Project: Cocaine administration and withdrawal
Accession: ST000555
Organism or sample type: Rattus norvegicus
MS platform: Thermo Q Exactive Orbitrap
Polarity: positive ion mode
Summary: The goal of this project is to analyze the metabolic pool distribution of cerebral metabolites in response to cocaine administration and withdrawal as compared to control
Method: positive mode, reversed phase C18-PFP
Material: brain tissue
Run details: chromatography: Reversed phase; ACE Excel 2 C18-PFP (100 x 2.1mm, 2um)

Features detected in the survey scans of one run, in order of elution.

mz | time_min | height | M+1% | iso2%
402.3 | 5.31 | 4.2e4 | - | -
669.2 | 5.31 | 4.1e4 | - | -
187.1 | 5.31 | 4.0e4 | - | -
387.3 | 5.31 | 3.3e4 | - | -
786.2 | 5.31 | 3.1e4 | - | -
191.2 | 5.32 | 4.4e4 | - | -
101.2 | 5.34 | 1.3e5 | - | -
273.2 | 5.34 | 6.8e4 | - | -
95.4 | 5.34 | 4.8e4 | - | -
881.9 | 5.34 | 3.4e4 | - | -
206.2 | 5.34 | 1.5e5 | 19 | -
282.5 | 5.34 | 5.4e4 | - | -
252.2 | 5.34 | 5.3e4 | - | -
668.0 | 5.34 | 5.2e4 | - | -
205.2 | 5.34 | 4.7e4 | - | -
612.3 | 5.34 | 4.7e4 | - | -
257.1 | 5.34 | 4.4e4 | - | -
719.3 | 5.34 | 4.3e4 | - | -
264.1 | 5.34 | 3.7e4 | - | -
613.2 | 5.34 | 3.6e4 | - | -
844.5 | 5.34 | 3.4e4 | - | -
269.2 | 5.34 | 3.3e4 | - | -
550.8 | 5.35 | 1.3e5 | 53 | -
638.2 | 5.35 | 1.1e5 | 48 | -
198.2 | 5.35 | 1.1e5 | - | -
186.2 | 5.35 | 1.0e5 | - | -
167.1 | 5.35 | 8.0e4 | - | -
608.4 | 5.35 | 6.6e4 | 47 | -
357.3 | 5.35 | 5.3e4 | - | -
293.2 | 5.35 | 4.7e4 | - | -
401.4 | 5.35 | 4.6e4 | - | -
688.2 | 5.35 | 4.5e4 | - | -
203.1 | 5.35 | 4.2e4 | - | -
308.2 | 5.35 | 3.9e4 | - | -
903.9 | 5.35 | 3.6e4 | - | -
666.1 | 5.35 | 3.6e4 | - | -
528.3 | 5.35 | 3.6e4 | - | -
489.3 | 5.35 | 3.4e4 | - | -
297.2 | 5.35 | 3.2e4 | - | -
484.4 | 5.35 | 3.0e4 | - | -
